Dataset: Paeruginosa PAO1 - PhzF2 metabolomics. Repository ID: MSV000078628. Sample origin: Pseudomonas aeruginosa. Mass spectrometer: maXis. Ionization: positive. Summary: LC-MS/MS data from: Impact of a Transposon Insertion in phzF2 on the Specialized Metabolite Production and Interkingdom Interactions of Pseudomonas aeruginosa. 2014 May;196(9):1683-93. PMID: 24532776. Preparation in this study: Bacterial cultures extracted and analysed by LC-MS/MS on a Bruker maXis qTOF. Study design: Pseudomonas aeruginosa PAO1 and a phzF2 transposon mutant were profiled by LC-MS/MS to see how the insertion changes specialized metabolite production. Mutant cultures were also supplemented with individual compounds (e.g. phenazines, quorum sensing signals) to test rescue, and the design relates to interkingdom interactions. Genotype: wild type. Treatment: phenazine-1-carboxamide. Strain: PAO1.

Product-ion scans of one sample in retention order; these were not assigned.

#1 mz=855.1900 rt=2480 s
BEGIN PEAKS
184.0736, 100%
226.9548, 45%
355.0652, 67%
356.0700, 55%
357.0669, 46%
363.0342, 38%
371.1026, 61%
372.1029, 59%
431.0888, 50%
446.1226, 53%
END PEAKS

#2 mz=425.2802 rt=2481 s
BEGIN PEAKS
147.9825, 63%
149.0494, 97%
150.0432, 63%
167.0572, 67%
315.1207, 50%
423.2037, 60%
423.2945, 100%
END PEAKS

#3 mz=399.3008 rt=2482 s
BEGIN PEAKS
95.0512, 53%
129.9855, 50%
135.0033, 53%
184.0738, 100%
262.2493, 53%
264.2769, 53%
357.1468, 50%
379.3235, 67%
396.2161, 61%
397.3221, 58%
END PEAKS

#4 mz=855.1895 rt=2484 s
BEGIN PEAKS
184.0759, 100%
224.0607, 30%
297.0874, 38%
355.0695, 97%
356.0662, 48%
357.0687, 54%
372.1058, 83%
373.1000, 62%
430.0977, 35%
430.9152, 46%
END PEAKS

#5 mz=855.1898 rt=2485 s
BEGIN PEAKS
184.0732, 100%
223.0631, 37%
294.9478, 23%
301.0598, 35%
355.0732, 80%
356.0690, 34%
357.0698, 39%
372.1003, 39%
373.1017, 52%
790.5317, 27%
END PEAKS

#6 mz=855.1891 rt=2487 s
BEGIN PEAKS
184.0726, 100%
223.0624, 33%
225.0644, 27%
297.0832, 41%
355.0691, 56%
356.0698, 41%
359.0353, 27%
371.1032, 37%
372.1045, 33%
431.0870, 35%
END PEAKS

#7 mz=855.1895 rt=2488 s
BEGIN PEAKS
184.0743, 73%
223.0627, 23%
226.9586, 20%
355.0688, 100%
356.0699, 46%
357.0713, 23%
358.0765, 22%
359.0331, 20%
371.1008, 32%
372.1040, 34%
END PEAKS

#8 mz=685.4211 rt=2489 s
BEGIN PEAKS
158.9631, 100%
226.9501, 97%
265.9653, 100%
273.2540, 68%
275.0450, 61%
342.3195, 61%
511.3876, 55%
617.5132, 52%
619.5313, 55%
683.4099, 58%
END PEAKS

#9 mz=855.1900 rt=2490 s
BEGIN PEAKS
184.0748, 90%
226.9518, 58%
299.0707, 49%
355.0716, 66%
356.0736, 44%
357.0701, 86%
371.1009, 100%
372.1028, 76%
373.1027, 59%
430.9196, 44%
END PEAKS

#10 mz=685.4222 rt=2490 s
BEGIN PEAKS
151.1066, 41%
226.9520, 100%
295.9447, 41%
357.2072, 48%
362.9232, 54%
615.4966, 74%
616.4911, 59%
617.5073, 76%
682.4949, 46%
683.4496, 50%
END PEAKS

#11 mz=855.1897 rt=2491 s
BEGIN PEAKS
184.0733, 100%
223.0589, 36%
299.0680, 55%
355.0692, 53%
357.0692, 50%
371.0977, 40%
430.0845, 52%
431.0853, 43%
447.1160, 44%
790.5383, 42%
END PEAKS

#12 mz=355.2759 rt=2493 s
BEGIN PEAKS
140.1433, 100%
228.1648, 95%
296.2924, 65%
END PEAKS

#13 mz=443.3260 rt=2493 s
BEGIN PEAKS
258.1487, 58%
315.1659, 94%
345.1840, 61%
440.4191, 64%
441.2956, 100%
441.3319, 55%
END PEAKS

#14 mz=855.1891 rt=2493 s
BEGIN PEAKS
184.0743, 73%
226.9489, 43%
299.0760, 31%
341.0174, 31%
355.0674, 100%
356.0688, 71%
357.0687, 59%
372.1029, 40%
373.1016, 36%
429.0930, 35%
END PEAKS

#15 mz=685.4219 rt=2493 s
BEGIN PEAKS
167.0573, 47%
239.0962, 47%
247.1257, 47%
405.2916, 47%
407.3036, 49%
511.3639, 47%
615.4990, 100%
616.4966, 62%
617.5080, 47%
619.5000, 60%
END PEAKS

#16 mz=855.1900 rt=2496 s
BEGIN PEAKS
184.0733, 100%
226.9538, 58%
297.0877, 38%
299.0688, 38%
355.0716, 82%
356.0720, 44%
357.0728, 54%
371.1086, 47%
429.0886, 42%
431.0881, 44%
END PEAKS

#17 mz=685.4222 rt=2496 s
BEGIN PEAKS
104.9990, 26%
135.0008, 26%
158.9643, 44%
295.1451, 25%
362.9275, 44%
487.4189, 29%
615.4902, 34%
617.5088, 100%
619.3207, 29%
682.5494, 55%
END PEAKS

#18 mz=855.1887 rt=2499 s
BEGIN PEAKS
184.0735, 100%
270.9788, 31%
355.0695, 50%
356.0684, 34%
359.0245, 24%
372.0995, 30%
373.1000, 37%
374.1025, 24%
430.9144, 31%
445.1223, 27%
END PEAKS

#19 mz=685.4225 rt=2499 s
BEGIN PEAKS
121.0182, 37%
156.0480, 39%
197.1181, 42%
226.9551, 44%
288.1970, 54%
313.2759, 37%
355.2768, 37%
399.1996, 37%
615.4984, 100%
617.5115, 79%
END PEAKS

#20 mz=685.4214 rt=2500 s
BEGIN PEAKS
135.0036, 45%
185.1177, 51%
308.3359, 41%
485.2719, 41%
551.3342, 41%
615.4920, 100%
618.5229, 61%
619.5095, 49%
681.5684, 55%
683.4359, 47%
END PEAKS

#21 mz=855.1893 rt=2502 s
BEGIN PEAKS
184.0739, 100%
224.0636, 16%
355.0712, 18%
357.0687, 23%
361.0136, 17%
362.9291, 28%
372.1020, 16%
373.1046, 22%
430.9015, 26%
431.0805, 17%
END PEAKS

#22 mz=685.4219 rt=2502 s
BEGIN PEAKS
135.1188, 55%
226.9469, 52%
481.1970, 52%
615.4948, 100%
617.5094, 75%
619.5219, 75%
620.5541, 55%
643.6036, 52%
644.5927, 55%
682.5535, 65%
END PEAKS

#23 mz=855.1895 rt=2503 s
BEGIN PEAKS
184.0712, 100%
355.0763, 42%
356.0679, 28%
357.0686, 37%
359.0296, 27%
362.9280, 29%
371.0991, 39%
372.0961, 67%
378.8991, 33%
380.8923, 29%
END PEAKS

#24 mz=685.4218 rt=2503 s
BEGIN PEAKS
133.0859, 100%
237.1451, 79%
294.9513, 79%
311.2617, 100%
437.2747, 83%
513.3899, 88%
554.6914, 88%
581.4612, 88%
683.4279, 83%
683.5882, 92%
END PEAKS

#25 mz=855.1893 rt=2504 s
BEGIN PEAKS
176.9736, 28%
183.7966, 30%
184.0738, 100%
226.9557, 49%
355.0694, 47%
357.0700, 79%
373.1020, 29%
378.9023, 29%
429.0891, 31%
431.0918, 50%
END PEAKS

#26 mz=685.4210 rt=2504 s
BEGIN PEAKS
135.0031, 48%
157.1046, 48%
215.1289, 52%
226.9498, 100%
227.1175, 45%
255.1571, 48%
301.2915, 45%
362.8139, 50%
616.5013, 77%
618.5104, 66%
END PEAKS

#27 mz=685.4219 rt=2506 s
BEGIN PEAKS
117.0908, 63%
280.2596, 80%
281.9364, 63%
318.1852, 67%
347.2553, 70%
545.2380, 67%
617.5071, 90%
619.5137, 100%
682.5851, 73%
683.4415, 67%
END PEAKS

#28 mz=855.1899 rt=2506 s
BEGIN PEAKS
184.0732, 84%
226.9513, 70%
301.0603, 84%
355.0721, 64%
356.0754, 91%
362.9249, 66%
371.1038, 100%
372.1010, 59%
446.1252, 50%
853.6694, 52%
END PEAKS

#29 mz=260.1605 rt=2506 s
BEGIN PEAKS
130.0658, 5%
133.0557, 5%
146.0592, 13%
147.0690, 15%
175.0625, 100%
176.0701, 20%
186.0561, 7%
188.0685, 15%
189.0779, 16%
202.0893, 5%
END PEAKS

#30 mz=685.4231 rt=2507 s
BEGIN PEAKS
55.9578, 32%
200.9559, 40%
226.9524, 100%
265.9716, 29%
373.1567, 31%
405.2016, 31%
438.2624, 31%
525.0859, 31%
617.5192, 34%
681.5604, 29%
END PEAKS

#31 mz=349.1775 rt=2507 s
BEGIN PEAKS
276.0663, 100%
347.1687, 46%
END PEAKS

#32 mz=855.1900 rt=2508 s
BEGIN PEAKS
184.0751, 100%
226.9522, 35%
242.9266, 18%
297.0771, 16%
299.0592, 23%
300.0695, 24%
356.0761, 32%
357.0764, 20%
371.1077, 30%
430.9146, 23%
END PEAKS

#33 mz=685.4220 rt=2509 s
BEGIN PEAKS
142.9397, 43%
158.9658, 87%
226.9529, 75%
280.2572, 39%
427.2872, 37%
481.2508, 37%
482.3069, 43%
615.4948, 100%
617.5255, 43%
682.5548, 43%
END PEAKS

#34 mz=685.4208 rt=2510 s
BEGIN PEAKS
113.0977, 7%
123.0141, 6%
226.9521, 10%
255.1636, 8%
299.2003, 6%
305.2420, 6%
492.2116, 7%
615.4973, 9%
617.5062, 9%
685.4305, 100%
END PEAKS

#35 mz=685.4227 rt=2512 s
BEGIN PEAKS
184.0723, 63%
226.9541, 100%
250.0480, 72%
431.1967, 72%
445.8026, 78%
527.3605, 66%
615.4932, 78%
616.4985, 66%
617.5110, 100%
619.5408, 63%
END PEAKS

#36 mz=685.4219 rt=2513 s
BEGIN PEAKS
226.9547, 100%
257.1503, 78%
343.0492, 66%
343.2262, 41%
377.2498, 87%
615.5053, 94%
616.5258, 78%
617.5163, 53%
619.3827, 63%
END PEAKS

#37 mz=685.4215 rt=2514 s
BEGIN PEAKS
204.0681, 64%
226.9581, 86%
242.9278, 52%
348.9933, 55%
367.2453, 48%
401.9321, 48%
413.2011, 50%
615.4937, 64%
617.5171, 100%
683.4451, 74%
END PEAKS

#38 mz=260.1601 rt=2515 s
BEGIN PEAKS
106.9523, 4%
130.0647, 4%
146.0609, 7%
147.0694, 12%
148.0701, 5%
175.0639, 100%
176.0687, 19%
177.0680, 5%
188.0709, 21%
202.0875, 6%
END PEAKS

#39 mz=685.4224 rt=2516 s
BEGIN PEAKS
129.9898, 100%
266.9968, 100%
267.1788, 83%
409.2696, 83%
615.5008, 65%
616.5032, 91%
617.5087, 87%
618.5027, 91%
619.5165, 83%
682.5868, 70%
END PEAKS

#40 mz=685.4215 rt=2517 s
BEGIN PEAKS
123.0097, 45%
129.9910, 47%
152.0223, 40%
215.1435, 43%
226.9557, 55%
311.2994, 51%
317.1645, 72%
615.4852, 100%
617.5114, 62%
683.4208, 79%
END PEAKS

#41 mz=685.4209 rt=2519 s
BEGIN PEAKS
186.1274, 49%
200.9515, 49%
226.9500, 100%
449.0053, 54%
512.3748, 54%
614.7860, 51%
615.4912, 51%
616.4901, 74%
618.4937, 77%
618.5217, 69%
END PEAKS

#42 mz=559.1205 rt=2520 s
BEGIN PEAKS
90.9743, 100%
141.1134, 91%
223.0629, 96%
225.1081, 83%
302.0649, 83%
305.9583, 91%
335.2518, 83%
356.0736, 83%
373.0995, 70%
532.9575, 83%
END PEAKS

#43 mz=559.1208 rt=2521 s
BEGIN PEAKS
217.1169, 87%
227.0387, 83%
282.0604, 70%
285.0101, 67%
301.0626, 73%
355.0685, 77%
367.3126, 77%
421.2943, 73%
557.4095, 100%
557.4545, 97%
END PEAKS

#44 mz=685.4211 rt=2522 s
BEGIN PEAKS
146.9828, 59%
161.0749, 69%
162.9833, 62%
213.0403, 59%
226.9528, 72%
343.1330, 62%
354.2979, 62%
617.4794, 100%
617.5222, 78%
618.5253, 66%
END PEAKS

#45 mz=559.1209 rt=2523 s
BEGIN PEAKS
150.9802, 41%
210.0331, 36%
225.0649, 100%
284.0535, 45%
287.0119, 36%
356.0739, 53%
357.0753, 47%
357.1488, 50%
359.0263, 42%
557.4240, 38%
END PEAKS

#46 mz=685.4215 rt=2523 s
BEGIN PEAKS
103.0768, 61%
133.0860, 74%
155.0211, 77%
226.9540, 100%
259.1437, 81%
298.9261, 61%
321.2403, 65%
357.9835, 68%
615.4953, 65%
617.5023, 90%
END PEAKS

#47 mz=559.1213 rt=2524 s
BEGIN PEAKS
149.0269, 54%
223.0640, 68%
225.0650, 100%
226.0422, 70%
226.9478, 72%
281.0595, 54%
287.0030, 52%
301.0626, 57%
357.0662, 89%
358.0730, 76%
END PEAKS

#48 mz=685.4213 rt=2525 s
BEGIN PEAKS
95.0880, 52%
135.0057, 52%
243.1347, 42%
259.1240, 48%
505.2805, 44%
511.3792, 50%
615.4863, 65%
616.4929, 100%
617.5112, 92%
683.6329, 52%
END PEAKS

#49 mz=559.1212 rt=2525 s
BEGIN PEAKS
207.0345, 50%
223.0655, 75%
224.0616, 78%
225.0639, 100%
285.0039, 48%
301.0607, 55%
353.2630, 57%
357.0691, 83%
358.0814, 57%
554.0151, 63%
END PEAKS

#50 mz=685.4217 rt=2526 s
BEGIN PEAKS
228.9217, 7%
272.2517, 6%
391.3029, 10%
410.8415, 5%
429.4087, 6%
481.2624, 4%
516.3793, 5%
617.5075, 5%
682.5535, 5%
685.4312, 100%
END PEAKS

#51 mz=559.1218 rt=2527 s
BEGIN PEAKS
224.0619, 45%
282.0532, 38%
300.0648, 47%
301.0693, 41%
303.0196, 48%
353.2617, 41%
355.0727, 40%
356.0675, 54%
357.0690, 100%
360.0732, 38%
END PEAKS

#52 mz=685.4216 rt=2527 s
BEGIN PEAKS
133.0992, 40%
166.1305, 38%
226.9511, 100%
233.1744, 38%
256.9452, 43%
318.1780, 41%
615.4902, 55%
617.5129, 68%
621.5197, 40%
683.4391, 41%
END PEAKS

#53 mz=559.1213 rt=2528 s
BEGIN PEAKS
224.0642, 93%
225.0457, 90%
225.0734, 53%
255.2345, 53%
287.1962, 88%
353.2649, 100%
357.1432, 53%
437.2047, 53%
488.8313, 58%
557.0784, 55%
END PEAKS

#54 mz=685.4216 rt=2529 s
BEGIN PEAKS
226.9590, 73%
248.0305, 67%
249.1717, 63%
277.2199, 73%
294.9461, 67%
318.1759, 63%
352.8968, 63%
614.3456, 83%
617.5037, 100%
683.4406, 67%
END PEAKS

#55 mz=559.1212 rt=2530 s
BEGIN PEAKS
158.9627, 100%
225.0593, 65%
283.0475, 77%
355.0932, 53%
357.0667, 67%
359.0701, 53%
401.2562, 58%
422.2719, 53%
423.2326, 58%
523.9604, 65%
END PEAKS

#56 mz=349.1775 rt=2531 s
BEGIN PEAKS
213.0106, 43%
347.1740, 100%
END PEAKS

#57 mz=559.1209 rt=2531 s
BEGIN PEAKS
134.0673, 75%
218.0766, 71%
284.0548, 79%
353.2777, 75%
356.2289, 75%
357.0662, 96%
499.3234, 86%
542.1152, 75%
556.4260, 75%
556.4589, 100%
END PEAKS

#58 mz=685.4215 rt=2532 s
BEGIN PEAKS
136.0105, 63%
174.0162, 59%
225.2254, 63%
226.9510, 59%
265.9579, 66%
332.2201, 63%
354.2650, 63%
547.4431, 66%
617.5213, 100%
683.5673, 72%
END PEAKS

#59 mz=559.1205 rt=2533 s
BEGIN PEAKS
90.9781, 7%
197.0527, 7%
227.9451, 6%
242.9233, 7%
331.2191, 6%
382.1843, 6%
517.4373, 7%
521.3616, 7%
555.8748, 6%
559.1289, 100%
END PEAKS

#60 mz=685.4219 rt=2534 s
BEGIN PEAKS
166.1253, 83%
175.1346, 67%
178.1472, 73%
226.9550, 100%
408.3145, 73%
424.0977, 83%
512.3839, 100%
615.5406, 77%
616.4974, 73%
681.5430, 90%
END PEAKS
